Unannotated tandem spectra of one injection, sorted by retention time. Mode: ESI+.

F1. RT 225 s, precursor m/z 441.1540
m/z,abundance
111.071,13
124.080,41
131.858,12
133.085,26
144.075,17
146.091,26
166.091,35
167.097,13
168.108,21
177.114,27
188.105,31
199.125,21
221.139,20
243.157,24
247.145,14
421.255,13
439.206,33
441.152,100

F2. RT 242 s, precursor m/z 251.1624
m/z,abundance
118.993,19
123.089,21
124.085,25
160.057,26
161.025,20
170.837,2
206.069,11
217.042,18
231.253,24
235.134,20
247.888,12
249.114,21
249.147,14
251.160,100

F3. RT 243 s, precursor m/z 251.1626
m/z,abundance
99.007,21
115.036,21
117.097,23
134.956,25
157.107,25
163.075,27
184.097,25
199.082,28
212.992,21
222.115,27
231.126,33
232.078,28
234.198,32
235.177,23
236.938,22
248.085,23
249.145,49
251.161,100

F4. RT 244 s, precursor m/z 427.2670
m/z,abundance
105.061,12
127.080,14
188.098,15
202.990,14
219.106,15
236.855,15
239.134,15
241.033,13
268.126,13
281.082,13
294.830,17
365.136,17
377.128,13
384.204,12
391.170,12
403.168,12
425.253,18
427.265,100

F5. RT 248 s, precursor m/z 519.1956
m/z,abundance
102.064,13
133.085,20
134.088,14
157.087,15
168.107,12
221.114,12
221.134,14
227.130,12
282.097,12
305.094,12
343.154,12
352.133,14
415.258,13
433.247,15
457.219,13
483.327,12
500.159,13
519.194,100

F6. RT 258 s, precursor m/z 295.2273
m/z,abundance
95.131,32
111.117,36
113.095,62
115.055,31
135.118,38
147.041,31
147.121,34
151.109,34
160.132,100
179.145,29
187.144,29
195.139,34
249.218,40
250.215,30
257.241,36
268.083,45
277.115,31
277.218,61

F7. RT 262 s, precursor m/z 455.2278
m/z,abundance
115.057,4
167.094,4
168.114,4
177.060,5
221.137,5
223.097,6
254.146,5
295.089,4
300.364,4
309.185,5
337.141,5
337.214,5
352.993,5
402.721,5
453.193,4
453.235,8
453.291,6
455.225,100

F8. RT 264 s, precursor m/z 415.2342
m/z,abundance
136.868,14
148.119,16
167.076,14
168.096,17
189.107,14
191.068,14
203.075,16
227.126,22
245.144,13
263.083,14
269.110,14
297.147,14
298.219,15
365.227,15
373.208,16
379.280,13
413.327,16
415.234,100

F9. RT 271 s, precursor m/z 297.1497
m/z,abundance
98.108,17
103.058,12
107.050,100
107.090,12
109.070,13
127.080,14
133.065,21
144.066,11
181.080,20
231.213,19
235.100,16
240.236,18
257.243,13
258.255,16
259.200,13
277.233,12
286.153,21
295.164,11

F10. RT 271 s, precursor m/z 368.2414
m/z,abundance
109.100,40
125.024,34
155.105,35
167.117,42
197.079,35
216.184,32
231.086,37
236.852,34
237.023,35
262.117,37
324.071,34
324.652,32
326.156,31
328.735,56
353.228,34
366.225,62
366.260,35
368.240,100

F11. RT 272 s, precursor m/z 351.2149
m/z,abundance
160.011,16
170.824,23
177.047,17
209.152,15
223.133,20
226.226,23
243.076,24
258.943,17
294.177,20
306.147,25
311.081,24
312.226,14
322.940,15
333.246,20
335.181,20
346.772,13
349.188,25
351.212,100

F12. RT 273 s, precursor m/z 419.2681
m/z,abundance
119.086,31
167.078,36
173.994,29
191.109,32
275.088,30
279.203,43
305.138,37
321.243,31
363.171,36
367.107,42
401.242,35
401.275,50
403.262,32
405.215,31
417.146,56
417.212,59
417.253,30
419.262,100

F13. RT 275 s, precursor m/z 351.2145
m/z,abundance
105.065,12
133.964,11
142.045,12
149.007,10
183.028,14
194.070,11
218.172,10
267.132,12
270.955,12
289.143,13
305.754,13
307.172,12
310.099,12
322.790,11
328.781,10
349.190,11
349.256,14
351.213,100

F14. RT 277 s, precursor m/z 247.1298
m/z,abundance
123.080,21
128.962,21
136.089,22
141.917,25
144.155,30
144.994,32
164.902,26
181.116,38
185.078,25
189.055,27
189.992,17
219.011,20
231.099,27
231.156,24
236.889,29
247.126,100

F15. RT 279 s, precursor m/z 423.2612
m/z,abundance
183.118,42
209.118,36
234.079,35
241.024,35
269.137,45
299.127,37
321.176,35
339.176,32
347.180,34
362.679,35
372.178,44
381.049,35
399.153,34
403.163,33
403.291,58
404.267,41
421.227,100
421.286,87

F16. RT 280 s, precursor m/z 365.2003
m/z,abundance
107.087,66
115.038,71
126.986,68
131.034,69
155.105,64
161.055,78
175.969,58
193.096,86
242.980,100
265.133,78
277.066,76
299.110,63
311.053,93
320.784,76
349.357,80
363.146,68
363.212,86
363.249,58

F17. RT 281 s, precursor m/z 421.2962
m/z,abundance
123.041,32
153.092,29
171.137,29
173.074,29
177.095,31
219.094,28
224.187,35
226.110,32
240.230,29
276.146,32
328.129,39
383.236,34
405.248,30
418.202,29
418.247,28
419.184,31
419.242,100
419.310,42

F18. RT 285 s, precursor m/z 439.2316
m/z,abundance
130.036,27
151.116,27
167.066,37
177.129,25
199.144,34
227.024,34
301.182,29
318.003,26
320.182,28
347.236,27
349.186,31
381.224,26
383.150,27
403.291,34
409.136,25
436.274,42
437.243,49
439.229,100

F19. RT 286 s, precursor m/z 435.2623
m/z,abundance
108.892,41
173.077,46
173.103,48
195.101,48
209.152,51
245.135,46
249.149,41
323.191,44
333.145,49
333.207,43
361.256,44
397.196,44
400.224,43
400.769,43
417.251,53
418.270,42
433.208,84
433.260,100

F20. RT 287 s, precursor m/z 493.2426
m/z,abundance
109.064,17
109.114,17
121.066,17
177.090,20
195.081,17
219.082,15
267.022,16
273.197,18
325.104,17
333.203,16
357.129,18
383.138,23
414.243,18
425.203,18
436.692,17
474.343,17
477.670,16
493.237,100

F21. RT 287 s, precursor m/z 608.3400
m/z,abundance
140.067,62
199.118,62
235.100,61
287.842,73
329.201,73
361.729,64
397.239,58
435.159,62
451.924,62
523.289,76
529.329,59
534.217,91
548.013,83
597.872,91
600.147,62
605.032,71
605.334,100
608.333,87

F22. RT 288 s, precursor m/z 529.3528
m/z,abundance
121.066,31
133.081,32
146.097,33
171.142,32
176.008,43
201.160,42
263.127,32
264.948,46
277.178,31
287.130,31
307.152,38
339.143,35
344.183,35
354.752,34
455.353,42
490.195,31
527.328,39
529.348,100

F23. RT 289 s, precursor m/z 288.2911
m/z,abundance
77.024,92
105.065,65
107.105,74
112.992,66
123.989,73
153.030,71
160.134,82
188.125,77
195.075,79
198.930,87
205.025,66
218.122,84
241.224,100
243.027,82
245.071,79
261.065,87
272.245,76
273.207,71

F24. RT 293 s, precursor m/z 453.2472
m/z,abundance
127.109,54
153.087,56
175.117,49
208.956,49
274.066,46
320.659,64
327.174,53
341.015,72
373.184,55
382.266,47
391.244,53
413.231,55
413.992,52
420.223,53
433.241,58
437.266,55
451.260,100
451.286,51

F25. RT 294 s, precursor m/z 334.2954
m/z,abundance
125.131,61
131.039,59
141.138,59
142.072,66
150.913,66
156.029,51
225.117,62
233.249,75
242.162,51
245.004,83
245.107,70
285.047,74
287.140,57
298.270,62
316.288,62
317.286,100
332.266,59
334.295,95

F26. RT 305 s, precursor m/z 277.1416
m/z,abundance
113.100,23
128.985,24
130.065,20
180.111,23
181.039,29
183.077,20
187.983,16
189.172,21
190.052,14
207.028,18
217.098,23
233.072,18
249.840,20
256.022,19
257.245,15
257.288,16
275.118,20
277.140,100

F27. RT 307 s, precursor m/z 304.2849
m/z,abundance
112.994,41
117.071,34
138.102,44
156.038,50
223.207,32
238.251,53
243.113,52
243.169,32
244.997,34
256.267,46
259.206,44
265.132,33
268.259,34
279.892,38
285.281,33
286.274,100
286.321,40
302.139,42

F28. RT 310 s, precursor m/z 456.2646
m/z,abundance
139.075,31
148.003,25
171.137,100
193.085,26
213.038,28
267.146,27
271.142,30
311.159,25
334.658,28
358.138,31
360.160,28
374.254,31
391.198,31
425.236,37
435.234,31
445.760,29
454.212,28
456.266,97

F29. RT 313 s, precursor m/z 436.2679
m/z,abundance
138.096,63
171.138,100
209.118,46
245.150,90
271.099,45
276.808,50
277.139,51
278.735,45
295.188,93
300.140,57
338.103,80
347.217,46
350.992,48
361.119,50
375.052,56
389.200,74
395.417,54
434.333,57

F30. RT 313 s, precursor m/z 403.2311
m/z,abundance
171.140,35
175.112,28
205.076,34
209.054,28
210.089,33
221.131,34
232.138,26
235.198,28
244.126,27
271.099,30
341.052,25
349.197,35
369.235,26
371.200,42
378.153,33
387.232,26
401.216,100
401.706,30

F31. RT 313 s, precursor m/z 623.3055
m/z,abundance
123.081,18
146.092,19
169.084,21
188.872,18
199.093,18
207.094,16
214.980,20
291.090,18
303.126,17
349.171,19
429.144,16
437.242,17
536.110,17
585.364,17
585.803,21
606.840,18
621.404,17
623.299,100

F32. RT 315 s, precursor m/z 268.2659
m/z,abundance
108.069,23
180.199,7
185.129,19
193.162,20
200.866,21
207.108,15
208.094,6
210.964,14
215.182,16
229.221,21
233.158,15
233.231,14
234.768,14
238.261,20
249.152,14
250.177,6
250.246,17
268.264,100

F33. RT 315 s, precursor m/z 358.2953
m/z,abundance
109.064,66
189.109,69
199.096,81
201.095,100
205.199,66
269.133,63
276.099,69
278.008,94
281.139,66
285.141,74
287.036,74
298.962,68
326.279,71
335.164,84
337.171,61
340.192,63
341.215,76
358.293,86

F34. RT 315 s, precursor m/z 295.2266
m/z,abundance
107.084,29
147.111,22
160.134,100
171.121,23
180.146,26
183.080,26
189.118,22
190.052,27
221.033,30
239.256,31
253.085,22
255.128,30
259.216,30
265.210,26
279.234,27
280.265,24
293.205,32
293.243,69

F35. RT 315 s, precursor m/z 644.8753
m/z,abundance
133.132,47
149.097,48
243.129,42
273.776,48
309.259,44
352.219,42
363.168,42
374.254,42
439.254,50
468.768,64
486.255,42
584.878,41
602.993,44
607.296,41
614.838,44
634.906,50
642.393,61
643.371,100

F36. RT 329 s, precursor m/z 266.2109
m/z,abundance
113.102,25
125.098,23
127.145,26
127.889,32
139.112,32
157.102,28
167.107,30
174.993,30
178.055,17
184.999,22
205.085,17
217.030,22
221.824,33
225.120,31
249.218,30
249.262,21
250.145,25
266.210,100

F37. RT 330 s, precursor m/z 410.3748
m/z,abundance
76.004,14
101.095,17
149.131,14
168.086,14
210.057,14
257.134,17
262.978,13
277.062,14
305.160,13
307.120,16
322.122,14
357.178,20
364.086,17
367.367,14
377.073,14
380.171,22
408.239,35
410.371,100

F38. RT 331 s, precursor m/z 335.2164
m/z,abundance
105.076,9
146.868,12
150.051,7
151.074,8
202.950,11
221.051,11
235.134,9
237.192,7
244.995,12
253.899,1
277.178,2
279.230,8
303.205,7
317.151,5
319.192,8
333.191,10
333.250,10
335.217,100

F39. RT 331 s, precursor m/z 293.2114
m/z,abundance
160.133,100
161.133,65
196.113,32
219.170,52
247.127,8
260.178,20
274.237,55
277.215,33
284.170,35

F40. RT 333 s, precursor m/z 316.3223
m/z,abundance
90.867,4
105.037,8
111.129,4
149.060,22
150.061,4
151.065,4
169.021,4
177.909,4
220.061,4
229.212,4
238.082,4
245.222,4
254.251,4
255.086,4
270.267,4
298.311,4
314.770,4
316.320,100

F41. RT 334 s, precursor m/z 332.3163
m/z,abundance
105.031,38
124.993,38
133.164,30
145.112,40
149.060,38
150.067,25
153.050,28
166.945,36
223.118,30
224.044,34
231.147,26
271.981,32
284.287,29
314.296,48
315.312,28
317.258,26
330.173,35
332.313,100

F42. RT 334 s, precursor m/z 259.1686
m/z,abundance
130.088,29
169.078,25
187.861,38
197.152,39
205.239,26
223.017,39
238.770,27
239.161,20
241.175,23
257.099,37
257.121,46
257.253,32
259.166,100

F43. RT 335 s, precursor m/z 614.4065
m/z,abundance
178.998,23
221.071,25
227.203,24
228.276,25
231.053,28
252.268,37
282.281,100
300.285,67
300.310,30
302.284,25
437.791,26
472.914,25
559.364,25
578.785,28
582.786,34
603.530,25
611.442,25
612.816,25

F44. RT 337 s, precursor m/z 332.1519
m/z,abundance
148.995,27
149.060,100
150.070,46
193.919,3
195.078,26
265.038,30
273.944,25
279.230,30
284.791,21
296.294,56
297.281,22
313.243,24
314.297,43
315.205,24
315.293,22
315.318,32
330.212,27

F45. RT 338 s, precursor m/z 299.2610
m/z,abundance
149.133,20
177.002,14
177.166,15
207.053,16
245.222,14
252.274,22
255.089,13
256.124,8
258.266,11
263.204,16
263.253,14
264.258,10
282.204,38
282.278,100
283.273,43
284.299,27
285.345,12
297.156,18

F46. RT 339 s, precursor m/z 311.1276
m/z,abundance
115.051,9
135.044,9
137.096,13
139.112,11
142.940,38
155.103,9
169.091,13
178.039,10
179.111,11
223.133,10
257.227,9
259.203,9
273.187,11
275.184,9
293.211,13
309.135,24
309.203,12
311.125,100

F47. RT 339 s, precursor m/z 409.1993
m/z,abundance
121.101,13
138.015,8
139.051,8
142.993,12
154.934,12
174.089,9
201.109,7
209.169,9
245.144,8
254.873,13
360.284,8
366.148,8
366.186,7
368.146,7
393.259,11
393.286,9
407.248,9
409.198,100

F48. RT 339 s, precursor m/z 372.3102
m/z,abundance
89.934,21
93.077,27
149.056,52
165.086,21
196.016,24
226.131,17
231.168,19
255.232,72
256.232,22
264.821,26
269.274,15
301.209,23
311.134,16
315.113,16
343.157,19
356.201,16
370.330,17
372.310,100

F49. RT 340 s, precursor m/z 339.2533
m/z,abundance
187.133,9
199.087,9
233.100,10
268.099,15
289.160,12
295.154,10
299.173,18
300.157,10
305.108,12
307.026,10
317.180,10
321.251,14
321.315,10
336.707,10
337.103,100
337.201,11
337.234,10
339.249,26

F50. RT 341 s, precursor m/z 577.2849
m/z,abundance
169.099,30
233.073,31
279.173,33
281.146,29
293.164,29
296.239,35
311.120,100
312.136,28
387.232,28
399.181,28
435.213,28
539.335,33
562.310,30
574.046,28
575.317,45
575.335,28
575.468,33
575.563,38

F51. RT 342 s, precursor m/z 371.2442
m/z,abundance
102.018,47
127.116,30
199.172,47
202.087,42
220.877,41
227.123,34
253.015,30
255.226,35
311.134,50
312.125,34
325.133,41
329.692,53
333.919,37
336.232,46
366.171,32
369.163,31
369.267,38
371.242,100

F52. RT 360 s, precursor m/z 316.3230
m/z,abundance
96.960,38
113.933,67
147.123,44
159.066,46
161.131,39
203.952,39
209.123,46
227.104,63
236.209,63
242.106,76
253.988,40
267.291,76
268.304,100
275.164,38
288.190,54
296.283,45
298.310,99
299.312,68

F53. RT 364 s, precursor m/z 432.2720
m/z,abundance
90.980,26
91.863,31
147.053,28
225.151,40
226.151,29
269.182,29
287.192,61
288.193,47
305.197,26
321.932,26
349.134,55
350.139,38
367.145,100
384.116,29
384.170,33
385.160,36
390.152,28
429.787,28

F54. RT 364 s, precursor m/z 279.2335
m/z,abundance
95.084,28
96.092,32
117.070,35
119.088,25
123.113,25
131.086,27
137.093,25
147.116,35
151.150,25
153.104,37
159.963,30
173.129,27
177.135,27
187.146,27
235.170,30
239.962,32
268.102,32
279.232,100

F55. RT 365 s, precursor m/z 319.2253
m/z,abundance
106.087,39
107.088,66
188.117,29
201.238,31
206.146,31
226.774,36
256.235,30
277.175,29
297.157,43
297.222,56
299.309,30
301.210,40
301.741,30
302.232,40
309.216,35
317.186,40
317.283,41
319.225,100

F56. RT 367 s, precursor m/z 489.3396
m/z,abundance
109.066,20
130.047,24
145.095,20
174.123,20
183.099,22
214.190,19
225.064,22
250.171,22
277.059,23
319.246,20
333.123,19
335.200,19
347.844,27
401.255,21
429.246,20
487.313,22
487.361,21
489.341,100

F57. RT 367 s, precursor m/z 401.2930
m/z,abundance
99.956,81
161.128,56
213.108,54
239.241,56
283.262,54
285.130,54
293.178,74
296.297,54
297.297,66
319.121,94
342.255,81
353.124,57
354.138,60
379.671,66
380.148,60
382.227,66
399.241,61
399.355,100

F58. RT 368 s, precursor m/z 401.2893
m/z,abundance
106.053,64
135.118,74
181.141,67
209.034,59
247.011,61
283.258,96
296.297,100
297.336,81
313.183,70
315.123,61
343.670,62
354.167,61
355.964,80
357.170,61
381.220,65
397.925,68
399.228,67
399.353,62

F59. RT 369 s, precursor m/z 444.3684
m/z,abundance
124.014,14
145.054,13
265.966,14
276.903,15
278.060,16
282.722,13
296.198,14
321.161,13
330.216,11
332.193,13
338.337,16
357.140,11
359.031,11
398.223,12
419.187,15
426.784,12
442.207,13
444.367,100

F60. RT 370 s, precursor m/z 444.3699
m/z,abundance
107.082,13
208.206,15
269.989,12
280.155,11
295.674,10
298.222,11
308.136,11
344.312,13
351.726,16
353.008,11
353.149,11
353.898,13
358.202,14
367.074,13
384.952,10
385.292,12
433.711,12
444.365,100

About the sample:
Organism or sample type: Homo sapiens
Acquired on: maXis
Preparation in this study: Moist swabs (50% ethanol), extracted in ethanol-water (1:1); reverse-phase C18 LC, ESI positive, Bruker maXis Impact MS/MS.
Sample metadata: method: electrospray ionization (positive), C18 reverse phase, maXis Impact; extract: ethanol-water (1:1); clinical group: healthy; material: skin swab
Data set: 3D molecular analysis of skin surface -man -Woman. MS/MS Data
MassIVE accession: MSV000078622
